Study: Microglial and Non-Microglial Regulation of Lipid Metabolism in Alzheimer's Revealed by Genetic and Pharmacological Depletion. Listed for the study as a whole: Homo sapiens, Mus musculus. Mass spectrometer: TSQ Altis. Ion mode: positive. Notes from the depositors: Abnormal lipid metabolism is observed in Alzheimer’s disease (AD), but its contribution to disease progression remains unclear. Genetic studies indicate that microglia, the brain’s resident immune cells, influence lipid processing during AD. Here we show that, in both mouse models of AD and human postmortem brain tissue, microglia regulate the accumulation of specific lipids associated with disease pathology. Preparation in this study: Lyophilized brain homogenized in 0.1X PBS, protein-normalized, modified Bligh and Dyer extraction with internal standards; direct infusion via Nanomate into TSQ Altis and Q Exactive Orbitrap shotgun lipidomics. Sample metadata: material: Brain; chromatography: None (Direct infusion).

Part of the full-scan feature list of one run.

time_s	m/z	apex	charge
401	982.0	1.8e5	-
401	919.2	1.5e5	-
402	876.7	1.9e5	-
402	752.0	1.6e5	-
403	671.9	2.3e5	-
403	968.7	2.0e5	-
403	913.1	1.6e5	-
403	871.1	1.6e5	-
403	879.0	1.6e5	-
404	885.9	2.1e5	-
404	656.1	2.1e5	-
404	987.2	1.9e5	-
404	923.9	1.5e5	-
404	873.1	2.2e5	-
404	652.8	1.9e5	-
404	924.9	1.7e5	-
404	903.1	1.4e5	-
405	613.0	2.9e5	-
405	897.0	1.1e5	-
406	824.6	3.1e5	-
406	972.5	2.8e5	-
406	757.0	2.7e5	-
406	719.3	2.5e5	-
406	890.8	2.3e5	-
406	666.8	2.1e5	-
406	720.7	2.0e5	-
406	976.3	2.0e5	-
406	893.0	1.6e5	-
407	633.5	2.8e5	-
407	859.3	2.4e5	-
407	888.1	1.5e5	-
407	985.1	1.3e5	-
408	942.1	2.6e5	-
408	900.2	1.8e5	-
408	916.0	2.4e5	-
408	653.8	2.2e5	-
408	954.0	2.1e5	-
408	627.6	2.1e5	-
408	861.3	1.8e5	-
409	926.4	2.1e5	1
410	655.0	2.5e5	-
411	900.9	2.3e5	-
411	718.2	2.2e5	-
412	657.8	3.3e5	-
412	648.5	2.6e5	-
412	980.3	2.5e5	-
412	918.5	2.1e5	-
412	952.2	1.8e5	-
412	868.9	1.6e5	-
412	875.0	1.3e5	-
412	720.6	1.3e5	-
412	745.9	2.2e5	-
413	975.6	1.5e5	-
416	612.9	2.0e5	-
416	879.8	1.9e5	-
416	954.9	1.7e5	-
416	689.9	1.9e5	-
416	977.7	1.7e5	-
416	990.8	1.6e5	-
